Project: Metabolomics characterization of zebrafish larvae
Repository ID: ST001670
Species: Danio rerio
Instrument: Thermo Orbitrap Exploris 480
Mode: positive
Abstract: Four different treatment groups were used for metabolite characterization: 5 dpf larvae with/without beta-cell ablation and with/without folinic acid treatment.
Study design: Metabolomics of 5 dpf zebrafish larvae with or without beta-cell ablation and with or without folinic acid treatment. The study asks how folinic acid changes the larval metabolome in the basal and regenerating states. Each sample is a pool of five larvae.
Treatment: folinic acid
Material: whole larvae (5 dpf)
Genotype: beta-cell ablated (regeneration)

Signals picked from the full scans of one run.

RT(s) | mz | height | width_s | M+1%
165 | 478.310 | 2.2e5 | 6 | 40
165 | 330.192 | 1.8e5 | 9 | -
165 | 394.099 | 1.5e5 | 3 | -
165 | 538.301 | 1.3e5 | 5 | -
165 | 538.244 | 1.1e5 | 9 | -
165 | 242.175 | 1.0e5 | 5 | -
165 | 237.170 | 9.5e4 | 5 | -
165 | 320.316 | 9.4e4 | 11 | -
165 | 239.128 | 8.9e4 | 10 | -
165 | 216.044 | 8.7e4 | 3 | -
165 | 294.101 | 8.6e4 | 5 | -
165 | 318.227 | 8.3e4 | 3 | -
165 | 229.192 | 8.1e4 | 6 | -
166 | 193.143 | 6.0e5 | 6 | 14
166 | 763.604 | 5.7e5 | 22 | 26
166 | 329.189 | 4.3e5 | 8 | -
166 | 188.082 | 3.7e5 | 5 | -
166 | 652.538 | 2.9e5 | 14 | -
166 | 297.036 | 2.9e5 | 4 | -
166 | 796.513 | 2.2e5 | 3 | 44
166 | 210.170 | 2.0e5 | 5 | -
166 | 503.207 | 1.9e5 | 6 | -
166 | 888.647 | 1.5e5 | 56 | -
166 | 186.112 | 1.3e5 | 4 | -
166 | 609.401 | 1.3e5 | 6 | -
166 | 201.112 | 1.1e5 | 7 | -
166 | 612.636 | 1.0e5 | 16 | -
166 | 842.663 | 8.9e4 | 18 | -
166 | 824.542 | 8.6e4 | 9 | -
166 | 259.154 | 6.7e5 | 4 | 19
166 | 816.647 | 5.6e5 | 22 | 47
166 | 577.519 | 3.9e5 | 17 | 38
166 | 159.113 | 3.5e5 | 6 | -
166 | 87.625 | 3.2e5 | 9 | -
166 | 215.128 | 3.1e5 | 4 | -
166 | 614.643 | 3.1e5 | 15 | -
166 | 294.191 | 3.0e5 | 4 | -
166 | 416.156 | 2.9e5 | 5 | -
166 | 277.165 | 2.9e5 | 4 | -
166 | 653.427 | 2.7e5 | 6 | 58
166 | 174.149 | 2.5e5 | 5 | -
166 | 294.155 | 2.1e5 | 4 | -
166 | 472.281 | 2.0e5 | 5 | -
166 | 307.071 | 1.9e5 | 3 | -
166 | 388.227 | 1.7e5 | 8 | -
166 | 87.736 | 1.4e5 | 11 | -
166 | 338.217 | 1.4e5 | 4 | -
166 | 281.196 | 1.2e5 | 6 | -
166 | 492.326 | 1.2e5 | 6 | -
166 | 218.139 | 1.1e5 | 3 | -
166 | 313.086 | 1.0e5 | 3 | -
166 | 256.191 | 9.9e4 | 3 | -
166 | 303.181 | 9.6e4 | 3 | -
166 | 532.313 | 9.4e4 | 3 | -
166 | 735.661 | 8.7e4 | 7 | -
166 | 793.581 | 8.6e4 | 12 | -
167 | 230.175 | 6.9e5 | 4 | -
167 | 85.076 | 6.6e5 | 4 | -
167 | 724.455 | 3.4e5 | 5 | 39
167 | 850.519 | 2.4e5 | 6 | 55
167 | 556.254 | 2.3e5 | 5 | 40
167 | 722.439 | 2.2e5 | 5 | 36
167 | 596.127 | 1.6e5 | 4 | -
167 | 305.153 | 1.6e5 | 3 | -
167 | 313.075 | 1.6e5 | 9 | -
167 | 426.270 | 1.1e5 | 3 | -
167 | 382.244 | 1.1e5 | 3 | -
167 | 468.213 | 1.0e5 | 3 | -
167 | 280.049 | 8.4e4 | 3 | -
168 | 302.171 | 3.8e5 | 4 | -
168 | 697.454 | 3.6e5 | 6 | 78
168 | 675.440 | 3.2e5 | 6 | 74
168 | 92.950 | 3.1e5 | 9 | -
168 | 342.249 | 2.3e5 | 5 | -
168 | 463.129 | 2.2e5 | 3 | -
168 | 260.149 | 1.8e5 | 6 | -
168 | 219.113 | 1.6e5 | 5 | -
168 | 470.296 | 1.4e5 | 3 | -
168 | 514.322 | 1.3e5 | 3 | -
168 | 558.349 | 1.2e5 | 3 | -
168 | 325.222 | 9.7e4 | 3 | -
168 | 274.165 | 9.2e4 | 9 | -
168 | 190.090 | 9.1e4 | 7 | -
168 | 176.070 | 8.2e4 | 5 | -
168 | 876.538 | 6.7e5 | 6 | 60
168 | 651.535 | 6.4e5 | 12 | -
168 | 719.466 | 4.4e5 | 5 | 68
168 | 309.052 | 3.8e5 | 3 | -
168 | 222.070 | 3.4e5 | 3 | -
168 | 285.221 | 3.3e5 | 6 | -
168 | 820.476 | 3.2e5 | 4 | 55
168 | 565.139 | 2.7e5 | 3 | -
168 | 366.202 | 2.5e5 | 4 | -
168 | 348.126 | 2.5e5 | 3 | -
168 | 792.577 | 2.2e5 | 12 | -
168 | 552.294 | 2.0e5 | 4 | -
168 | 448.191 | 1.7e5 | 3 | -
168 | 165.091 | 1.6e5 | 6 | -
168 | 245.059 | 1.5e5 | 3 | -
168 | 281.086 | 1.5e5 | 5 | -
168 | 225.112 | 1.5e5 | 6 | -
168 | 366.137 | 1.5e5 | 4 | -
168 | 363.220 | 1.4e5 | 4 | -
168 | 93.062 | 1.3e5 | 15 | -
168 | 708.424 | 1.3e5 | 4 | -
168 | 386.275 | 1.2e5 | 7 | -
168 | 606.318 | 1.0e5 | 4 | -
168 | 208.133 | 9.8e4 | 3 | -
168 | 112.051 | 9.3e4 | 18 | -
168 | 430.301 | 9.1e4 | 3 | -
168 | 213.149 | 8.7e4 | 3 | -
169 | 536.253 | 6.8e5 | 4 | 24
169 | 380.182 | 5.4e5 | 3 | -
169 | 887.563 | 4.1e5 | 30 | -
169 | 741.480 | 3.6e5 | 5 | 67
169 | 547.194 | 3.4e5 | 4 | 29
169 | 466.410 | 2.8e5 | 10 | 33
169 | 405.358 | 2.1e5 | 9 | -
169 | 756.480 | 1.9e5 | 3 | -
169 | 296.170 | 1.9e5 | 4 | -
169 | 447.182 | 1.8e5 | 3 | -
169 | 702.471 | 1.6e5 | 6 | 63
169 | 266.106 | 1.5e5 | 5 | -
169 | 834.490 | 1.4e5 | 5 | -
169 | 397.110 | 1.2e5 | 3 | -
169 | 653.548 | 1.2e5 | 26 | -
169 | 299.139 | 1.2e5 | 4 | -
169 | 755.496 | 1.1e5 | 3 | -
169 | 248.095 | 1.0e5 | 3 | -
169 | 761.303 | 9.2e4 | 5 | -
170 | 752.486 | 4.4e5 | 4 | 43
170 | 315.173 | 3.6e5 | 4 | 29
170 | 763.492 | 3.3e5 | 5 | 91
170 | 814.524 | 3.0e5 | 5 | 49
170 | 785.507 | 2.5e5 | 5 | 75
170 | 245.138 | 2.3e5 | 4 | -
170 | 239.103 | 2.2e5 | 5 | -
170 | 205.159 | 2.1e5 | 5 | -
170 | 841.716 | 1.9e5 | 4 | -
170 | 780.481 | 1.6e5 | 3 | -
170 | 297.080 | 1.6e5 | 5 | -
170 | 288.219 | 1.6e5 | 3 | -
170 | 674.439 | 1.4e5 | 3 | -
170 | 726.470 | 1.3e5 | 5 | -
170 | 432.223 | 1.2e5 | 3 | -
170 | 280.175 | 1.0e5 | 5 | -
170 | 254.160 | 8.8e4 | 4 | -
170 | 378.358 | 7.6e5 | 16 | 29
170 | 200.164 | 7.1e5 | 4 | -
170 | 257.092 | 7.0e5 | 3 | -
170 | 299.103 | 7.0e5 | 3 | -
170 | 198.149 | 6.5e5 | 4 | -
170 | 216.159 | 5.9e5 | 4 | -
170 | 422.384 | 5.6e5 | 9 | 24
170 | 324.138 | 4.0e5 | 3 | -
170 | 298.101 | 3.9e5 | 3 | -
170 | 286.102 | 3.8e5 | 5 | -
170 | 333.173 | 3.8e5 | 5 | -
170 | 801.685 | 3.0e5 | 3 | 54
170 | 476.149 | 2.3e5 | 3 | -
170 | 268.089 | 2.3e5 | 3 | -
170 | 716.450 | 2.2e5 | 3 | -
170 | 316.129 | 2.2e5 | 3 | -
170 | 807.519 | 1.9e5 | 3 | 81
170 | 209.138 | 1.8e5 | 5 | -
170 | 354.058 | 1.6e5 | 3 | -
170 | 316.112 | 1.6e5 | 3 | -
170 | 427.354 | 1.6e5 | 3 | -
170 | 356.132 | 1.5e5 | 3 | -
170 | 228.159 | 1.5e5 | 5 | -
170 | 510.437 | 1.4e5 | 12 | -
170 | 708.482 | 1.3e5 | 3 | -
170 | 812.541 | 1.1e5 | 33 | -
170 | 705.451 | 1.0e5 | 3 | -
170 | 478.164 | 9.0e4 | 7 | -
170 | 304.121 | 8.3e4 | 3 | -
171 | 361.331 | 7.0e5 | 14 | 22
171 | 580.148 | 4.6e5 | 3 | 32
171 | 379.300 | 3.9e5 | 3 | -
171 | 759.638 | 3.7e5 | 4 | 45
171 | 313.148 | 3.5e5 | 3 | -
171 | 731.607 | 2.6e5 | 3 | -
171 | 741.591 | 2.6e5 | 3 | -
171 | 270.191 | 2.0e5 | 5 | -
171 | 636.423 | 1.7e5 | 6 | -
171 | 548.160 | 1.7e5 | 3 | -
171 | 676.451 | 1.7e5 | 9 | -
171 | 258.170 | 1.5e5 | 4 | -
171 | 358.111 | 1.2e5 | 4 | -
171 | 694.465 | 1.2e5 | 3 | -
172 | 114.091 | 7.3e5 | 3 | -
172 | 522.237 | 6.7e5 | 4 | 26
172 | 414.297 | 5.8e5 | 3 | 26
172 | 269.070 | 5.7e5 | 3 | -
172 | 160.133 | 4.8e5 | 3 | -
172 | 358.140 | 3.1e5 | 4 | -
172 | 610.350 | 3.0e5 | 3 | -
172 | 361.106 | 2.8e5 | 4 | -
172 | 500.374 | 2.6e5 | 4 | -
172 | 340.233 | 1.7e5 | 3 | -
172 | 829.533 | 1.6e5 | 3 | -
172 | 529.364 | 1.5e5 | 3 | -
172 | 223.154 | 1.5e5 | 3 | -
172 | 314.217 | 1.4e5 | 3 | -
172 | 622.407 | 1.3e5 | 3 | -
172 | 649.574 | 1.1e5 | 9 | -
172 | 434.174 | 6.5e5 | 4 | -
172 | 474.358 | 6.4e5 | 3 | 50
172 | 377.157 | 5.1e5 | 4 | -
172 | 533.326 | 2.7e5 | 3 | -
172 | 550.350 | 2.1e5 | 4 | -
172 | 179.078 | 2.1e5 | 3 | -
172 | 397.311 | 2.0e5 | 5 | -
172 | 413.269 | 1.7e5 | 3 | -
172 | 614.426 | 1.6e5 | 4 | -
172 | 558.320 | 1.6e5 | 3 | -
172 | 636.358 | 1.6e5 | 3 | -
172 | 82.048 | 9.6e4 | 155 | -
173 | 546.355 | 6.6e5 | 3 | -
173 | 184.073 | 6.6e5 | 3 | -
173 | 556.302 | 6.5e5 | 3 | 31
173 | 358.295 | 6.4e5 | 3 | -
173 | 370.295 | 6.3e5 | 3 | -
173 | 508.341 | 6.2e5 | 4 | 28
173 | 580.361 | 5.8e5 | 3 | 28
173 | 413.337 | 5.2e5 | 3 | -
173 | 308.070 | 5.0e5 | 3 | -
173 | 256.090 | 4.9e5 | 5 | -
173 | 448.343 | 4.6e5 | 3 | 37
173 | 278.088 | 4.3e5 | 4 | -
173 | 457.363 | 4.2e5 | 3 | -
173 | 508.221 | 4.0e5 | 4 | -
173 | 528.272 | 3.8e5 | 3 | -
173 | 142.087 | 3.7e5 | 3 | -
173 | 335.189 | 3.7e5 | 3 | -
173 | 392.279 | 3.6e5 | 4 | -
173 | 422.327 | 3.4e5 | 3 | -
173 | 483.380 | 3.3e5 | 3 | -
173 | 596.371 | 3.1e5 | 3 | -
173 | 489.369 | 2.9e5 | 3 | -
173 | 492.308 | 2.8e5 | 3 | -
173 | 666.434 | 2.8e5 | 3 | -
173 | 548.306 | 2.7e5 | 3 | -
173 | 592.332 | 2.6e5 | 3 | -
173 | 601.334 | 2.6e5 | 3 | -
173 | 606.376 | 2.5e5 | 4 | -
173 | 504.281 | 2.5e5 | 3 | -
173 | 448.035 | 2.4e5 | 4 | -
173 | 480.278 | 2.2e5 | 3 | -
173 | 315.135 | 2.2e5 | 6 | -
173 | 418.295 | 2.1e5 | 2 | -
173 | 480.345 | 2.1e5 | 3 | -
173 | 636.387 | 2.0e5 | 3 | -
173 | 443.233 | 2.0e5 | 3 | -
173 | 243.059 | 1.9e5 | 3 | -
173 | 573.303 | 1.8e5 | 3 | -
173 | 313.274 | 1.8e5 | 3 | -
173 | 680.386 | 1.7e5 | 4 | -
173 | 460.254 | 1.7e5 | 3 | -
173 | 591.353 | 1.6e5 | 5 | -
173 | 524.335 | 1.6e5 | 3 | -
173 | 676.419 | 1.6e5 | 3 | -
173 | 465.369 | 1.4e5 | 3 | -
173 | 387.322 | 1.4e5 | 3 | -
173 | 142.337 | 1.3e5 | 3 | -
173 | 176.074 | 1.3e5 | 3 | -
173 | 863.565 | 1.3e5 | 23 | -
173 | 481.364 | 1.3e5 | 3 | -
173 | 548.335 | 1.3e5 | 4 | -
173 | 599.320 | 1.3e5 | 3 | -
173 | 394.295 | 1.2e5 | 3 | -
173 | 548.369 | 1.2e5 | 4 | -
174 | 372.311 | 7.4e5 | 3 | -
174 | 433.306 | 6.8e5 | 3 | 26
174 | 636.315 | 6.6e5 | 4 | 31
174 | 461.114 | 6.2e5 | 4 | 23
174 | 603.292 | 5.2e5 | 4 | -
174 | 556.340 | 5.1e5 | 4 | 41
174 | 489.096 | 4.9e5 | 4 | 27
174 | 621.303 | 4.7e5 | 3 | 38
174 | 445.106 | 4.6e5 | 3 | -
174 | 630.422 | 4.5e5 | 4 | 45
174 | 454.293 | 4.3e5 | 3 | -
174 | 356.280 | 4.1e5 | 3 | -
174 | 385.274 | 4.1e5 | 4 | -
174 | 584.334 | 3.9e5 | 3 | -
174 | 417.279 | 3.6e5 | 4 | -
174 | 396.311 | 3.6e5 | 3 | -
174 | 386.327 | 3.4e5 | 4 | -
174 | 478.293 | 3.2e5 | 4 | -
174 | 360.363 | 3.2e5 | 3 | -
174 | 506.325 | 3.2e5 | 3 | -
174 | 583.324 | 3.2e5 | 3 | -
174 | 268.118 | 3.2e5 | 3 | -
174 | 524.299 | 3.0e5 | 4 | -
174 | 366.264 | 2.9e5 | 3 | -
174 | 480.308 | 2.9e5 | 3 | -
174 | 502.293 | 2.8e5 | 3 | -
174 | 566.325 | 2.8e5 | 3 | -
174 | 361.274 | 2.6e5 | 4 | -
174 | 371.327 | 2.5e5 | 3 | -
174 | 420.311 | 2.5e5 | 3 | -
174 | 510.356 | 2.4e5 | 3 | -
174 | 638.331 | 2.4e5 | 3 | -
174 | 240.232 | 2.2e5 | 3 | -
174 | 462.321 | 2.2e5 | 3 | -
174 | 627.293 | 2.1e5 | 4 | -
174 | 344.280 | 2.1e5 | 3 | -
174 | 562.286 | 2.0e5 | 3 | -
174 | 628.405 | 2.0e5 | 4 | -
174 | 437.337 | 2.0e5 | 3 | -
174 | 721.586 | 1.8e5 | 4 | -
174 | 503.348 | 1.8e5 | 3 | -
174 | 438.298 | 1.7e5 | 3 | -
174 | 196.097 | 1.7e5 | 4 | -
174 | 436.306 | 1.7e5 | 3 | -
174 | 577.373 | 1.7e5 | 3 | -
174 | 273.181 | 1.5e5 | 3 | -
174 | 310.130 | 1.5e5 | 10 | -
174 | 419.151 | 1.4e5 | 4 | -
174 | 420.159 | 1.4e5 | 3 | -
174 | 316.248 | 1.4e5 | 3 | -
174 | 597.303 | 1.3e5 | 3 | -
174 | 594.377 | 1.3e5 | 5 | -
174 | 662.331 | 1.3e5 | 3 | -
174 | 862.561 | 1.3e5 | 8 | -
174 | 142.083 | 1.2e5 | 3 | -
174 | 620.393 | 1.2e5 | 3 | -
174 | 368.279 | 1.2e5 | 3 | -
174 | 232.191 | 1.1e5 | 4 | -
174 | 341.305 | 9.5e4 | 3 | -
174 | 839.560 | 5.0e5 | 36 | -
174 | 393.286 | 2.7e5 | 5 | -
174 | 645.304 | 2.1e5 | 3 | -
174 | 363.268 | 1.7e5 | 3 | -
174 | 304.300 | 1.7e5 | 3 | -
174 | 467.301 | 1.6e5 | 5 | -
174 | 320.107 | 1.5e5 | 5 | -
174 | 588.366 | 1.5e5 | 5 | -
174 | 350.171 | 1.3e5 | 3 | -
174 | 230.140 | 1.3e5 | 6 | -
174 | 626.390 | 1.2e5 | 3 | -
174 | 553.200 | 1.2e5 | 3 | -
174 | 880.512 | 1.1e5 | 7 | -
174 | 339.288 | 1.1e5 | 5 | -
176 | 628.538 | 3.7e5 | 22 | -
176 | 393.152 | 1.9e5 | 5 | -
176 | 382.259 | 1.2e5 | 4 | -
176 | 330.228 | 9.1e4 | 3 | -
176 | 696.438 | 3.4e5 | 5 | 34
176 | 379.249 | 3.2e5 | 5 | 30
176 | 401.262 | 3.0e5 | 5 | 41
176 | 423.275 | 2.3e5 | 5 | 44
176 | 445.288 | 1.8e5 | 4 | -
176 | 443.273 | 1.6e5 | 4 | 54
176 | 277.158 | 1.3e5 | 3 | -
176 | 784.489 | 1.3e5 | 4 | -
176 | 346.131 | 9.6e4 | 5 | -
176 | 356.352 | 9.6e4 | 4 | -
177 | 608.386 | 6.2e5 | 7 | 30
177 | 652.412 | 4.5e5 | 7 | 34
177 | 317.305 | 3.9e5 | 10 | 21
177 | 432.134 | 3.0e5 | 4 | -
177 | 399.246 | 2.3e5 | 5 | 31
177 | 165.051 | 2.3e5 | 12 | -
177 | 245.186 | 2.0e5 | 4 | -
177 | 421.259 | 1.9e5 | 7 | 50
177 | 740.464 | 1.5e5 | 5 | -
177 | 357.236 | 1.4e5 | 4 | -
177 | 191.091 | 1.4e5 | 16 | -
177 | 238.094 | 1.2e5 | 15 | -
177 | 465.286 | 1.0e5 | 6 | 57
177 | 350.121 | 9.1e4 | 9 | -
177 | 364.143 | 8.4e4 | 9 | -
178 | 564.359 | 6.9e5 | 9 | 28
178 | 762.529 | 5.5e5 | 20 | 45
178 | 85.076 | 3.0e5 | 3 | -
178 | 197.092 | 2.4e5 | 10 | -
178 | 330.337 | 2.3e5 | 5 | -
178 | 692.407 | 1.9e5 | 10 | 44
178 | 334.332 | 1.9e5 | 16 | -
178 | 302.086 | 1.8e5 | 19 | -
178 | 310.311 | 1.7e5 | 8 | -
178 | 383.331 | 1.3e5 | 12 | -
178 | 184.133 | 1.2e5 | 12 | -
178 | 377.234 | 1.1e5 | 7 | 58
178 | 334.059 | 1.1e5 | 27 | -
178 | 780.459 | 9.9e4 | 6 | -
178 | 648.380 | 2.8e5 | 8 | 33
178 | 736.431 | 1.7e5 | 6 | -
178 | 72.081 | 1.2e5 | 27 | -
180 | 246.206 | 4.4e5 | 50 | -
180 | 316.212 | 2.3e5 | 5 | -
180 | 746.533 | 5.5e5 | 21 | 44
180 | 604.355 | 2.8e5 | 11 | 32
180 | 788.547 | 2.2e5 | 27 | 52
180 | 816.538 | 1.8e5 | 13 | 49
180 | 116.071 | 1.1e5 | 40 | -
181 | 476.307 | 7.7e5 | 14 | 22
181 | 263.142 | 2.6e5 | 4 | -
